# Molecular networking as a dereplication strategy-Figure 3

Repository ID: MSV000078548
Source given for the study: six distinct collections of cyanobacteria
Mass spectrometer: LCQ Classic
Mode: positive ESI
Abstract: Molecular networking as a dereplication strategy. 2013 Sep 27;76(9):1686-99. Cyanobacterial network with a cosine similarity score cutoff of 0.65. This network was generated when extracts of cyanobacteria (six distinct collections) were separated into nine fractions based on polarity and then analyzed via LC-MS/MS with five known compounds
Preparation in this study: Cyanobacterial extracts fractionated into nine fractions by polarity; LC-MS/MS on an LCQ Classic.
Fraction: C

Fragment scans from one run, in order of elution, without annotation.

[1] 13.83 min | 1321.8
| Ion m/z | RelativeIntensity |
| ---: | ---: |
| 1189.8 | 1000 |
| 1089.8 | 725 |
| 1190.8 | 239 |
| 977.8 | 192 |
| 1090.8 | 176 |
| 990.0 | 141 |
| 1077.8 | 141 |
| 877.9 | 112 |
| 1321.7 | 89 |
| 1078.8 | 71 |
| 978.9 | 49 |
| 1169.8 | 45 |
| 975.8 | 43 |
| 865.8 | 42 |
| 857.9 | 39 |
| 1069.6 | 35 |
| 990.8 | 34 |
| 966.8 | 32 |
| 777.9 | 32 |
| 779.0 | 32 |
| 878.9 | 31 |

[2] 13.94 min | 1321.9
| Ion m/z | RelativeIntensity |
| ---: | ---: |
| 1189.9 | 1000 |
| 1089.9 | 587 |
| 978.0 | 400 |
| 1190.9 | 338 |
| 989.9 | 316 |
| 1077.7 | 190 |
| 1078.8 | 85 |
| 878.0 | 75 |
| 878.8 | 74 |
| 754.2 | 62 |
| 1091.0 | 59 |
| 1119.8 | 57 |
| 1321.8 | 55 |
| 1083.8 | 50 |
| 865.9 | 47 |
| 633.9 | 45 |
| 583.9 | 40 |
| 1069.9 | 39 |
| 765.9 | 37 |
| 869.9 | 34 |
| 845.8 | 33 |
| 1170.7 | 32 |

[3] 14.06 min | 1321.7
| Ion m/z | RelativeIntensity |
| ---: | ---: |
| 1189.9 | 1000 |
| 1089.9 | 657 |
| 989.9 | 247 |
| 1077.8 | 173 |
| 877.9 | 169 |
| 1190.9 | 161 |
| 977.8 | 160 |
| 1321.7 | 98 |
| 846.0 | 78 |
| 957.7 | 65 |
| 979.0 | 51 |
| 857.6 | 50 |
| 1189.3 | 41 |
| 1091.0 | 38 |
| 965.7 | 38 |
| 653.8 | 38 |
| 746.0 | 36 |
| 866.0 | 32 |
| 1079.0 | 32 |
| 878.8 | 31 |

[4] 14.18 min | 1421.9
| Ion m/z | RelativeIntensity |
| ---: | ---: |
| 1289.8 | 1000 |
| 1189.8 | 878 |
| 1089.9 | 667 |
| 1077.8 | 419 |
| 977.8 | 179 |
| 1078.9 | 105 |
| 653.8 | 97 |
| 1091.1 | 90 |
| 1291.0 | 77 |
| 1149.3 | 72 |
| 1179.0 | 71 |
| 945.9 | 59 |
| 1177.6 | 49 |
| 1422.0 | 44 |
| 1207.8 | 41 |
| 1309.8 | 38 |
| 965.9 | 38 |
| 957.9 | 36 |
| 845.9 | 35 |
| 879.2 | 35 |
| 542.9 | 30 |

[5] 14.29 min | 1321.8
| Ion m/z | RelativeIntensity |
| ---: | ---: |
| 1189.8 | 1000 |
| 1089.8 | 552 |
| 990.0 | 473 |
| 1190.9 | 308 |
| 1077.7 | 264 |
| 977.9 | 246 |
| 1090.9 | 175 |
| 877.8 | 172 |
| 765.8 | 150 |
| 878.9 | 101 |
| 865.9 | 79 |
| 1170.0 | 67 |
| 1078.9 | 66 |
| 978.9 | 63 |
| 666.9 | 56 |
| 645.8 | 45 |
| 778.1 | 39 |
| 625.8 | 38 |
| 655.1 | 35 |
| 1321.9 | 32 |
| 634.1 | 30 |

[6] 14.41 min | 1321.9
| Ion m/z | RelativeIntensity |
| ---: | ---: |
| 1189.9 | 1000 |
| 1089.9 | 620 |
| 977.8 | 451 |
| 1190.9 | 417 |
| 1077.9 | 372 |
| 990.0 | 209 |
| 877.8 | 179 |
| 1078.9 | 123 |
| 866.3 | 106 |
| 779.0 | 63 |
| 878.8 | 60 |
| 754.9 | 60 |
| 754.0 | 59 |
| 1090.9 | 59 |
| 1170.8 | 52 |
| 534.0 | 49 |
| 653.7 | 44 |
| 1322.0 | 40 |
| 965.9 | 38 |
| 1216.7 | 36 |
| 976.0 | 36 |
| 845.8 | 35 |

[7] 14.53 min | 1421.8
| Ion m/z | RelativeIntensity |
| ---: | ---: |
| 1289.8 | 1000 |
| 1189.7 | 729 |
| 1077.9 | 486 |
| 1290.7 | 428 |
| 1089.8 | 413 |
| 977.9 | 321 |
| 1177.8 | 238 |
| 1190.9 | 200 |
| 866.0 | 139 |
| 463.0 | 131 |
| 878.0 | 119 |
| 1067.0 | 80 |
| 1421.8 | 80 |
| 1179.0 | 79 |
| 979.1 | 62 |
| 1079.2 | 60 |
| 1051.0 | 57 |
| 745.9 | 56 |
| 1401.7 | 44 |
| 1046.6 | 43 |
| 560.0 | 42 |
| 1269.7 | 38 |
| 1183.5 | 36 |
| 957.7 | 35 |
| 674.5 | 33 |

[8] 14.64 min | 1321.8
| Ion m/z | RelativeIntensity |
| ---: | ---: |
| 1189.9 | 1000 |
| 1090.0 | 480 |
| 989.9 | 268 |
| 1077.9 | 260 |
| 978.1 | 187 |
| 1190.9 | 186 |
| 877.9 | 171 |
| 1090.8 | 96 |
| 1078.9 | 86 |
| 765.9 | 75 |
| 866.1 | 73 |
| 990.9 | 68 |
| 777.8 | 52 |
| 979.0 | 44 |
| 554.0 | 40 |
| 653.9 | 38 |
| 1322.0 | 36 |
| 878.8 | 32 |
| 997.7 | 30 |

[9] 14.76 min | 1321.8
| Ion m/z | RelativeIntensity |
| ---: | ---: |
| 1189.9 | 1000 |
| 1089.9 | 551 |
| 977.8 | 333 |
| 1077.8 | 331 |
| 878.0 | 281 |
| 1190.8 | 230 |
| 865.8 | 179 |
| 978.9 | 102 |
| 990.0 | 94 |
| 666.0 | 78 |
| 1321.8 | 61 |
| 857.8 | 47 |
| 1091.0 | 40 |
| 1169.5 | 40 |
| 766.6 | 36 |
| 765.9 | 34 |
| 1078.8 | 33 |

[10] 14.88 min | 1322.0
| Ion m/z | RelativeIntensity |
| ---: | ---: |
| 1189.9 | 1000 |
| 989.8 | 634 |
| 978.1 | 485 |
| 1089.9 | 483 |
| 1090.9 | 191 |
| 1190.9 | 174 |
| 865.9 | 165 |
| 1077.8 | 164 |
| 979.0 | 142 |
| 753.8 | 67 |
| 1322.0 | 66 |
| 666.0 | 65 |
| 877.9 | 65 |
| 859.0 | 58 |
| 766.1 | 57 |
| 868.1 | 52 |
| 1170.5 | 50 |
| 879.0 | 41 |
| 857.7 | 39 |
| 652.0 | 37 |
| 969.7 | 35 |
| 634.0 | 35 |
| 777.7 | 34 |
| 734.4 | 32 |

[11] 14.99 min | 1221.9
| Ion m/z | RelativeIntensity |
| ---: | ---: |
| 1089.8 | 1000 |
| 989.8 | 480 |
| 878.0 | 203 |
| 977.9 | 176 |
| 890.7 | 141 |
| 1221.8 | 136 |
| 978.7 | 121 |
| 777.8 | 119 |
| 869.8 | 102 |
| 665.8 | 101 |
| 1070.0 | 83 |
| 990.7 | 77 |
| 866.5 | 70 |
| 889.8 | 66 |
| 1090.8 | 55 |
| 654.8 | 52 |
| 875.8 | 44 |
| 775.0 | 43 |
| 754.8 | 41 |
| 958.0 | 34 |
| 746.0 | 31 |

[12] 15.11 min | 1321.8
| Ion m/z | RelativeIntensity |
| ---: | ---: |
| 1189.8 | 1000 |
| 1089.8 | 687 |
| 1077.9 | 400 |
| 977.8 | 345 |
| 990.1 | 295 |
| 877.7 | 246 |
| 1190.9 | 157 |
| 1090.8 | 113 |
| 1321.7 | 109 |
| 865.7 | 87 |
| 957.8 | 58 |
| 604.0 | 50 |
| 443.3 | 48 |
| 878.9 | 41 |
| 857.8 | 39 |
| 765.8 | 38 |
| 778.1 | 34 |

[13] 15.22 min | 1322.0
| Ion m/z | RelativeIntensity |
| ---: | ---: |
| 1189.9 | 1000 |
| 1089.9 | 489 |
| 989.9 | 297 |
| 1190.8 | 274 |
| 1077.8 | 207 |
| 1078.9 | 147 |
| 877.9 | 147 |
| 965.9 | 113 |
| 977.9 | 110 |
| 765.9 | 99 |
| 979.0 | 97 |
| 878.8 | 90 |
| 1321.8 | 89 |
| 868.1 | 73 |
| 1091.0 | 73 |
| 865.6 | 66 |
| 866.7 | 65 |
| 957.8 | 64 |
| 754.7 | 64 |
| 666.1 | 60 |
| 655.2 | 58 |
| 757.9 | 57 |
| 512.1 | 36 |
| 753.8 | 35 |
| 862.9 | 30 |

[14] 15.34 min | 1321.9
| Ion m/z | RelativeIntensity |
| ---: | ---: |
| 1189.9 | 1000 |
| 1089.9 | 617 |
| 1077.8 | 266 |
| 977.7 | 202 |
| 1191.0 | 187 |
| 989.9 | 179 |
| 877.9 | 134 |
| 978.7 | 132 |
| 866.0 | 123 |
| 990.9 | 80 |
| 1078.9 | 64 |
| 1090.9 | 49 |
| 1223.1 | 48 |
| 767.2 | 37 |
| 1007.7 | 36 |
| 766.0 | 34 |
| 1069.9 | 33 |

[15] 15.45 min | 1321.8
| Ion m/z | RelativeIntensity |
| ---: | ---: |
| 1189.9 | 1000 |
| 989.9 | 599 |
| 1089.8 | 563 |
| 978.0 | 436 |
| 877.9 | 261 |
| 1077.9 | 215 |
| 1190.9 | 194 |
| 1078.8 | 90 |
| 766.2 | 63 |
| 979.0 | 59 |
| 965.7 | 57 |
| 878.9 | 53 |
| 866.7 | 53 |
| 1090.9 | 49 |
| 543.0 | 45 |
| 532.1 | 44 |
| 754.9 | 44 |
| 1207.4 | 37 |
| 542.0 | 37 |
| 857.8 | 37 |
| 754.3 | 36 |
| 1321.8 | 35 |

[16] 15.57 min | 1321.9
| Ion m/z | RelativeIntensity |
| ---: | ---: |
| 1089.8 | 1000 |
| 1189.8 | 785 |
| 989.9 | 539 |
| 977.8 | 282 |
| 1190.9 | 260 |
| 1090.9 | 222 |
| 1077.9 | 136 |
| 1078.8 | 134 |
| 665.9 | 94 |
| 877.9 | 91 |
| 979.0 | 83 |
| 1169.8 | 79 |
| 858.2 | 76 |
| 667.3 | 76 |
| 965.9 | 68 |
| 865.8 | 66 |
| 766.7 | 65 |
| 742.0 | 62 |
| 763.0 | 53 |
| 878.8 | 51 |
| 834.8 | 51 |
| 867.0 | 48 |
| 765.8 | 46 |
| 646.0 | 45 |
| 990.8 | 38 |
| 777.8 | 37 |
| 966.7 | 36 |
| 1069.8 | 35 |

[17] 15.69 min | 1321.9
| Ion m/z | RelativeIntensity |
| ---: | ---: |
| 1189.9 | 1000 |
| 1089.8 | 625 |
| 990.0 | 494 |
| 1190.9 | 420 |
| 877.9 | 311 |
| 1077.9 | 305 |
| 977.8 | 287 |
| 878.9 | 117 |
| 957.6 | 106 |
| 1078.9 | 87 |
| 1169.7 | 87 |
| 766.3 | 68 |
| 1275.3 | 60 |
| 978.8 | 56 |
| 865.9 | 55 |
| 858.0 | 53 |
| 654.0 | 53 |
| 867.3 | 52 |
| 1057.8 | 51 |
| 745.9 | 50 |
| 1090.8 | 43 |
| 572.2 | 38 |
| 529.9 | 36 |
| 966.7 | 34 |
| 767.3 | 32 |
| 543.6 | 30 |

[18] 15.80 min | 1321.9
| Ion m/z | RelativeIntensity |
| ---: | ---: |
| 1189.8 | 1000 |
| 1089.8 | 350 |
| 977.9 | 340 |
| 1191.0 | 320 |
| 1077.7 | 250 |
| 989.9 | 165 |
| 877.8 | 133 |
| 966.2 | 106 |
| 1169.9 | 65 |
| 978.9 | 64 |
| 645.8 | 52 |
| 1078.9 | 49 |
| 765.6 | 47 |
| 1057.8 | 46 |
| 1169.3 | 45 |
| 1321.7 | 44 |
| 1069.9 | 42 |
| 968.1 | 38 |
| 957.9 | 30 |

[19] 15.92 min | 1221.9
| Ion m/z | RelativeIntensity |
| ---: | ---: |
| 989.9 | 1000 |
| 1089.9 | 764 |
| 978.0 | 346 |
| 889.8 | 261 |
| 877.8 | 218 |
| 1090.9 | 129 |
| 778.0 | 107 |
| 1221.9 | 103 |
| 938.0 | 81 |
| 666.0 | 72 |
| 766.0 | 68 |
| 979.0 | 68 |
| 865.4 | 66 |
| 745.7 | 62 |
| 975.7 | 56 |
| 1107.9 | 50 |
| 778.9 | 47 |
| 666.9 | 43 |
| 645.8 | 38 |

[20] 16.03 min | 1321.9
| Ion m/z | RelativeIntensity |
| ---: | ---: |
| 1089.9 | 1000 |
| 1189.8 | 878 |
| 977.9 | 340 |
| 1190.8 | 313 |
| 989.9 | 310 |
| 878.0 | 162 |
| 1321.9 | 161 |
| 766.9 | 120 |
| 867.4 | 87 |
| 857.8 | 83 |
| 966.8 | 79 |
| 1077.8 | 78 |
| 865.8 | 75 |
| 1078.5 | 73 |
| 979.0 | 70 |
| 765.9 | 69 |
| 969.9 | 63 |
| 990.9 | 60 |
| 1070.8 | 55 |
| 565.9 | 54 |
| 674.1 | 53 |
| 534.2 | 49 |
| 1169.8 | 49 |
| 755.8 | 41 |
| 1055.6 | 37 |
| 745.9 | 35 |
| 1090.8 | 31 |

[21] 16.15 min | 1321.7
| Ion m/z | RelativeIntensity |
| ---: | ---: |
| 1189.8 | 1000 |
| 1089.8 | 539 |
| 977.8 | 387 |
| 990.0 | 304 |
| 1078.1 | 304 |
| 878.0 | 194 |
| 1090.8 | 153 |
| 1190.9 | 152 |
| 1169.5 | 131 |
| 1321.8 | 113 |
| 965.7 | 102 |
| 1070.0 | 88 |
| 865.9 | 73 |
| 1058.0 | 70 |
| 978.8 | 70 |
| 653.9 | 62 |
| 754.8 | 50 |
| 845.9 | 49 |
| 966.7 | 43 |
| 879.1 | 42 |
| 633.8 | 40 |
| 433.9 | 39 |
| 867.1 | 31 |

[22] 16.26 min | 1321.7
| Ion m/z | RelativeIntensity |
| ---: | ---: |
| 1189.8 | 1000 |
| 1089.9 | 599 |
| 990.0 | 485 |
| 1077.9 | 425 |
| 977.9 | 276 |
| 1190.8 | 170 |
| 766.3 | 89 |
| 877.9 | 70 |
| 854.7 | 59 |
| 754.9 | 49 |
| 1212.6 | 49 |
| 1174.9 | 48 |
| 866.2 | 43 |
| 777.7 | 42 |
| 1189.0 | 35 |
| 1090.8 | 35 |
| 1321.8 | 32 |
| 879.3 | 32 |
| 858.0 | 32 |
| 778.3 | 30 |
| 767.1 | 30 |

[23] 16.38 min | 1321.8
| Ion m/z | RelativeIntensity |
| ---: | ---: |
| 1189.8 | 1000 |
| 1090.0 | 589 |
| 978.0 | 414 |
| 989.8 | 304 |
| 1077.9 | 238 |
| 878.0 | 195 |
| 1190.9 | 131 |
| 1108.1 | 109 |
| 978.9 | 105 |
| 1079.0 | 87 |
| 777.9 | 79 |
| 1070.0 | 67 |
| 967.0 | 66 |
| 967.8 | 65 |
| 866.1 | 64 |
| 847.1 | 60 |
| 766.7 | 59 |
| 887.1 | 57 |
| 1090.9 | 52 |
| 858.0 | 51 |
| 666.4 | 46 |
| 764.7 | 43 |
| 643.0 | 39 |
| 765.9 | 39 |
| 1321.9 | 36 |
| 975.4 | 33 |

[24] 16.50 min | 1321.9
| Ion m/z | RelativeIntensity |
| ---: | ---: |
| 1189.9 | 1000 |
| 1089.9 | 975 |
| 989.9 | 402 |
| 1190.9 | 265 |
| 1077.8 | 262 |
| 766.2 | 195 |
| 977.9 | 176 |
| 979.0 | 153 |
| 878.1 | 118 |
| 865.7 | 107 |
| 653.7 | 71 |
| 879.0 | 70 |
| 1090.9 | 57 |
| 985.9 | 56 |
| 991.0 | 55 |
| 1169.7 | 50 |
| 1321.9 | 36 |
| 1078.7 | 33 |

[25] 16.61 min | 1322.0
| Ion m/z | RelativeIntensity |
| ---: | ---: |
| 1189.9 | 1000 |
| 1089.8 | 379 |
| 878.0 | 348 |
| 990.0 | 270 |
| 1077.9 | 267 |
| 1090.9 | 204 |
| 978.0 | 176 |
| 1190.9 | 137 |
| 1321.7 | 112 |
| 1078.9 | 107 |
| 966.0 | 101 |
| 879.0 | 95 |
| 979.0 | 76 |
| 957.9 | 70 |
| 865.7 | 62 |
| 666.8 | 57 |
| 552.7 | 50 |
| 1069.7 | 48 |
| 1058.0 | 37 |
| 767.0 | 35 |

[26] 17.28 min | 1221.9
| Ion m/z | RelativeIntensity |
| ---: | ---: |
| 1089.8 | 1000 |
| 990.0 | 256 |
| 977.8 | 175 |
| 1090.9 | 153 |
| 877.9 | 143 |
| 889.9 | 84 |
| 978.9 | 67 |
| 666.0 | 55 |
| 765.9 | 51 |
| 991.2 | 47 |
| 677.7 | 32 |

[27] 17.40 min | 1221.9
| Ion m/z | RelativeIntensity |
| ---: | ---: |
| 1089.9 | 1000 |
| 989.7 | 409 |
| 977.8 | 181 |
| 878.0 | 181 |
| 889.8 | 159 |
| 777.9 | 150 |
| 865.8 | 118 |
| 978.8 | 109 |
| 990.6 | 66 |
| 442.6 | 54 |
| 757.9 | 53 |
| 1222.2 | 53 |

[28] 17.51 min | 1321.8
| Ion m/z | RelativeIntensity |
| ---: | ---: |
| 1189.9 | 1000 |
| 1090.0 | 643 |
| 989.9 | 389 |
| 977.9 | 229 |
| 1190.8 | 151 |
| 1078.0 | 127 |
| 978.8 | 114 |
| 957.7 | 105 |
| 1090.9 | 85 |
| 877.9 | 68 |
| 766.9 | 65 |
| 1269.0 | 53 |
| 1321.7 | 53 |
| 866.0 | 52 |
| 867.0 | 49 |
| 765.7 | 43 |
| 980.0 | 40 |
| 747.3 | 36 |
| 666.8 | 36 |
| 990.8 | 36 |
| 998.2 | 34 |
| 553.9 | 33 |
| 880.3 | 32 |

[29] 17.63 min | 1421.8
| Ion m/z | RelativeIntensity |
| ---: | ---: |
| 1289.8 | 1000 |
| 1189.8 | 509 |
| 1290.8 | 448 |
| 1089.9 | 443 |
| 1091.1 | 229 |
| 877.9 | 213 |
| 978.1 | 183 |
| 1078.1 | 153 |
| 979.0 | 138 |
| 866.9 | 136 |
| 1177.8 | 90 |
| 959.3 | 83 |
| 878.8 | 61 |
| 1057.9 | 58 |
| 1269.7 | 57 |
| 1422.0 | 54 |
| 633.7 | 54 |
| 550.9 | 53 |
| 958.3 | 52 |
| 442.0 | 51 |
| 966.9 | 50 |
| 1308.0 | 38 |
| 1408.6 | 37 |
| 865.8 | 35 |
| 1190.8 | 34 |
| 754.6 | 33 |

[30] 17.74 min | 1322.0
| Ion m/z | RelativeIntensity |
| ---: | ---: |
| 1189.9 | 1000 |
| 1089.9 | 909 |
| 978.0 | 383 |
| 989.9 | 319 |
| 1190.7 | 317 |
| 878.8 | 192 |
| 878.0 | 158 |
| 978.8 | 148 |
| 1091.1 | 138 |
| 654.2 | 133 |
| 767.0 | 123 |
| 1078.9 | 108 |
| 1077.8 | 104 |
| 778.0 | 92 |
| 754.2 | 83 |
| 591.7 | 75 |
| 865.9 | 70 |
| 966.2 | 70 |
| 957.6 | 57 |
| 991.1 | 51 |
| 745.9 | 51 |
| 858.0 | 50 |
| 1079.9 | 50 |
| 868.1 | 41 |
| 945.9 | 38 |
| 787.7 | 35 |
| 765.6 | 34 |
